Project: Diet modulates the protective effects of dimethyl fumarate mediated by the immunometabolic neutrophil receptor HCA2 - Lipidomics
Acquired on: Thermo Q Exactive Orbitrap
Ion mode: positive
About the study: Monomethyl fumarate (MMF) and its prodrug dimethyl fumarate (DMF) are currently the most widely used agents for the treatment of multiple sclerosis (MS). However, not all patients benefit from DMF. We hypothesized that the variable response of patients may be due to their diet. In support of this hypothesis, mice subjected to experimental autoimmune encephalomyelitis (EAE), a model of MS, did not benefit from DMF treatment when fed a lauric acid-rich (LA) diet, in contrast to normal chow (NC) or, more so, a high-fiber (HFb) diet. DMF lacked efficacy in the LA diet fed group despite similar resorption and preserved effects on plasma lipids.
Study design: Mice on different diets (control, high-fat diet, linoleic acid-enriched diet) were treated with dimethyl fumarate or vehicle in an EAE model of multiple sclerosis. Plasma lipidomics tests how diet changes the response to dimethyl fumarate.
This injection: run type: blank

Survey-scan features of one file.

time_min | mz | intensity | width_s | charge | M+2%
34.04 | 340.157 | 2.1e4 | 17 | - | -
34.04 | 339.345 | 2.0e4 | 20 | - | -
34.04 | 924.769 | 1.8e4 | 15 | - | -
34.07 | 1087.823 | 2.7e4 | 76 | - | -
34.07 | 1106.742 | 1.8e4 | 11 | - | -
34.09 | 563.558 | 3.4e4 | 510 | - | -
34.09 | 979.804 | 2.3e4 | 51 | - | -
34.09 | 882.760 | 1.9e4 | 9 | - | -
34.11 | 576.522 | 2.8e4 | 170 | - | -
34.11 | 477.858 | 2.7e4 | 79 | - | -
34.11 | 659.875 | 2.5e4 | 19 | - | -
34.11 | 858.839 | 2.2e4 | 23 | - | -
34.13 | 937.749 | 3.4e4 | 832 | - | -
34.13 | 845.804 | 2.4e4 | 17 | - | -
34.13 | 643.528 | 2.2e4 | 17 | - | -
34.13 | 1022.820 | 2.1e4 | 15 | - | -
34.13 | 762.721 | 1.9e4 | 34 | - | -
34.13 | 399.347 | 1.8e4 | 17 | - | -
34.16 | 559.885 | 2.7e4 | 22 | - | -
34.16 | 591.887 | 2.5e4 | 17 | - | -
34.16 | 566.539 | 2.5e4 | 119 | - | -
34.16 | 970.767 | 2.3e4 | 26 | - | -
34.16 | 760.221 | 2.1e4 | 36 | - | -
34.16 | 512.893 | 2.1e4 | 12 | - | -
34.16 | 917.804 | 2.0e4 | 17 | - | -
34.16 | 323.987 | 2.0e4 | 10 | - | -
34.16 | 507.889 | 1.8e4 | 7 | - | -
34.16 | 888.930 | 1.7e4 | 11 | - | -
34.18 | 512.417 | 3.7e4 | 878 | - | -
34.18 | 908.863 | 2.8e4 | 113 | - | -
34.18 | 900.794 | 2.4e4 | 24 | - | -
34.18 | 829.855 | 2.3e4 | 23 | - | -
34.18 | 632.585 | 2.2e4 | 35 | - | -
34.18 | 641.837 | 1.8e4 | 51 | - | -
34.18 | 806.841 | 1.8e4 | 12 | - | -
34.21 | 1721.958 | 3.3e4 | 18 | - | -
34.21 | 1127.781 | 2.8e4 | 34 | - | -
34.21 | 1314.751 | 2.6e4 | 42 | - | -
34.21 | 1236.735 | 2.1e4 | 25 | - | -
34.21 | 1020.797 | 2.1e4 | 9 | - | -
34.21 | 1038.753 | 2.0e4 | 28 | - | -
34.23 | 922.757 | 3.3e4 | 152 | - | -
34.23 | 696.821 | 1.9e4 | 8 | - | -
34.23 | 878.815 | 1.8e4 | 12 | - | -
34.25 | 1062.801 | 3.1e4 | 179 | - | -
34.25 | 815.873 | 2.7e4 | 72 | - | -
34.25 | 727.861 | 2.5e4 | 35 | - | -
34.25 | 747.886 | 2.1e4 | 15 | - | -
34.25 | 910.896 | 2.1e4 | 26 | - | -
34.25 | 431.917 | 2.0e4 | 30 | - | -
34.25 | 617.566 | 1.9e4 | 20 | - | -
34.27 | 526.528 | 3.1e4 | 272 | - | -
34.27 | 975.819 | 2.9e4 | 17 | - | -
34.27 | 407.333 | 2.6e4 | 145 | - | -
34.27 | 1052.768 | 2.3e4 | 31 | - | -
34.27 | 933.792 | 2.2e4 | 28 | - | -
34.27 | 827.709 | 2.2e4 | 21 | - | -
34.27 | 824.767 | 2.1e4 | 14 | - | -
34.27 | 774.797 | 1.9e4 | 9 | - | -
34.27 | 723.841 | 1.9e4 | 13 | - | -
34.27 | 919.816 | 1.8e4 | 10 | - | -
34.27 | 486.918 | 1.8e4 | 17 | - | -
34.29 | 954.837 | 2.9e4 | 55 | - | -
34.29 | 1003.847 | 2.8e4 | 61 | - | -
34.29 | 915.827 | 2.1e4 | 20 | - | -
34.29 | 1386.723 | 1.7e4 | 10 | - | -
34.31 | 571.822 | 2.9e4 | 54 | - | -
34.31 | 995.791 | 2.4e4 | 23 | - | -
34.31 | 666.591 | 1.7e4 | 13 | - | -
34.33 | 1101.032 | 2.1e4 | 13 | - | -
34.36 | 481.889 | 3.7e4 | 121 | - | -
34.36 | 481.853 | 3.2e4 | 43 | - | -
34.36 | 510.923 | 3.1e4 | 34 | - | -
34.36 | 323.987 | 2.5e4 | 56 | - | -
34.36 | 795.849 | 2.2e4 | 9 | - | -
34.38 | 559.885 | 2.5e4 | 21 | - | -
34.38 | 339.345 | 2.3e4 | 12 | - | -
34.38 | 340.157 | 2.0e4 | 10 | - | -
34.40 | 758.867 | 2.2e4 | 47 | - | -
34.40 | 482.405 | 2.1e4 | 30 | - | -
34.40 | 682.807 | 2.1e4 | 20 | - | -
34.40 | 1036.761 | 2.1e4 | 6 | - | -
34.40 | 394.347 | 1.9e4 | 15 | - | -
34.40 | 1087.018 | 1.7e4 | 19 | - | -
34.40 | 1030.819 | 1.7e4 | 5 | - | -
34.42 | 1129.788 | 2.2e4 | 9 | 1 | -
34.42 | 632.585 | 2.1e4 | 8 | - | -
34.42 | 1104.743 | 2.0e4 | 5 | - | -
34.42 | 1047.790 | 1.9e4 | 16 | - | -
34.42 | 941.820 | 1.9e4 | 16 | - | -
34.42 | 422.882 | 1.9e4 | 17 | - | -
34.42 | 607.609 | 1.7e4 | 8 | - | -
34.42 | 879.740 | 1.7e4 | 15 | - | -
34.44 | 579.578 | 2.9e4 | 120 | - | -
34.44 | 791.828 | 2.8e4 | 295 | - | -
34.44 | 533.473 | 2.7e4 | 73 | - | -
34.46 | 1057.825 | 3.7e4 | 656 | - | -
34.46 | 935.862 | 2.3e4 | 20 | - | -
34.46 | 802.868 | 2.1e4 | 32 | - | -
34.46 | 448.916 | 1.9e4 | 16 | - | -
